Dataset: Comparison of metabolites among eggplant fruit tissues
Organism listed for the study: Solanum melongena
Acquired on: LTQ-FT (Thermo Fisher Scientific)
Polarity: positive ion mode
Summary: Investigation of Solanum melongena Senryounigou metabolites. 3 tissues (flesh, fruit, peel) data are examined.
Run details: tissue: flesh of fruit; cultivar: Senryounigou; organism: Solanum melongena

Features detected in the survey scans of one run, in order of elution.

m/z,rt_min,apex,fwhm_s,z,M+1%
1494.458,11.63,1.4e3,25,-,-
1102.619,11.63,1.3e3,99,-,-
173.126,11.63,1.1e3,14,-,-
1101.823,11.63,6.8e2,150,-,-
380.022,11.63,5.9e2,111,-,-
625.249,11.63,5.4e2,64,-,-
405.197,11.67,7.9e2,81,-,-
551.341,11.67,4.7e2,25,-,-
1102.538,11.72,7.0e2,168,-,-
810.943,11.76,1.9e3,155,-,-
469.354,11.76,1.5e3,20,-,-
391.285,11.80,2.7e3,33,-,-
540.947,11.80,1.5e3,85,-,-
436.343,11.80,9.7e2,64,-,-
1119.780,11.80,7.3e2,52,-,-
1124.688,11.85,6.3e2,17,-,-
1140.744,11.85,3.7e2,11,-,-
551.854,11.90,2.2e3,22,-,-
810.851,11.90,9.0e2,224,-,-
810.482,11.90,6.7e2,43,-,-
1101.577,11.95,9.4e2,105,1,61
1232.799,12.00,2.4e3,14,1,85
338.254,12.00,9.1e2,36,-,-
811.375,12.00,7.8e2,169,-,-
173.129,12.04,2.4e3,11,-,-
609.229,12.04,1.3e3,66,-,-
378.048,12.04,8.9e2,23,-,-
1119.650,12.04,5.8e2,23,-,-
405.203,12.09,5.8e2,163,-,-
379.038,12.13,1.6e3,67,-,-
1119.694,12.13,9.9e2,49,-,-
1103.789,12.13,6.0e2,24,-,-
379.031,12.13,3.8e2,14,-,-
469.354,12.18,1.6e3,65,1,49
304.634,12.23,1.2e3,332,-,-
376.019,12.23,9.8e2,42,-,-
551.374,12.23,4.6e2,30,-,-
1139.567,12.23,4.5e2,36,-,-
625.303,12.23,4.2e2,20,-,-
540.907,12.23,3.0e2,18,-,-
551.352,12.28,2.6e3,95,1,24
810.394,12.28,1.1e3,112,2,84
188.017,12.28,7.0e2,42,-,-
810.310,12.28,3.2e2,18,-,-
324.207,12.33,9.8e2,46,-,-
376.053,12.33,4.8e2,27,-,-
286.092,12.38,1.2e3,12,-,-
304.638,12.38,7.4e2,101,-,-
612.209,12.38,5.3e2,27,-,-
608.273,12.38,5.0e2,42,-,-
540.958,12.38,4.3e2,23,-,-
1146.853,12.38,3.7e2,36,-,-
609.307,12.43,1.9e3,477,-,-
1103.750,12.43,5.9e2,66,-,-
377.043,12.48,6.3e2,45,-,-
1101.506,12.48,3.5e2,24,-,-
405.454,12.53,5.8e2,75,-,-
559.352,12.53,4.9e2,39,-,-
379.030,12.53,3.5e2,24,-,-
266.232,12.58,7.1e2,53,-,-
1123.703,12.58,6.4e2,21,-,-
392.287,12.58,6.0e2,35,-,-
610.269,12.58,4.5e2,50,-,-
249.202,12.58,2.4e2,27,-,-
810.371,12.63,2.0e3,643,-,-
236.184,12.63,1.1e3,101,-,-
405.197,12.63,9.2e2,27,-,-
1139.701,12.63,7.6e2,129,-,-
198.185,12.63,6.4e2,48,-,-
391.277,12.63,3.4e2,24,-,-
380.014,12.63,3.1e2,62,-,-
1142.659,12.68,5.4e2,39,-,-
1123.731,12.68,3.4e2,42,-,-
188.016,12.73,5.2e2,27,-,-
540.947,12.78,2.1e3,51,-,-
376.019,12.78,1.0e3,15,-,-
810.984,12.78,4.7e2,110,-,-
469.363,12.78,3.2e2,24,-,-
1119.695,12.83,1.2e3,27,-,-
377.041,12.83,1.0e3,124,-,-
551.331,12.83,5.6e2,107,-,-
1124.706,12.83,5.0e2,33,-,-
1103.791,12.88,5.9e2,24,-,-
610.247,12.88,4.9e2,121,-,-
308.001,12.93,5.5e2,18,-,-
377.032,12.93,3.9e2,60,-,-
379.026,12.93,2.9e2,15,-,-
1120.697,12.98,4.8e2,45,-,-
376.011,12.98,3.7e2,21,-,-
379.039,13.03,1.7e3,51,-,-
540.612,13.03,1.6e3,106,-,-
609.229,13.03,1.0e3,285,-,-
378.016,13.08,1.1e3,57,-,-
324.207,13.08,1.0e3,62,-,-
405.207,13.08,3.9e2,51,-,-
810.895,13.13,8.9e2,47,-,-
1119.778,13.13,7.4e2,168,1,55
1139.568,13.13,5.6e2,18,-,-
625.250,13.13,5.3e2,30,-,-
811.352,13.13,5.0e2,21,-,-
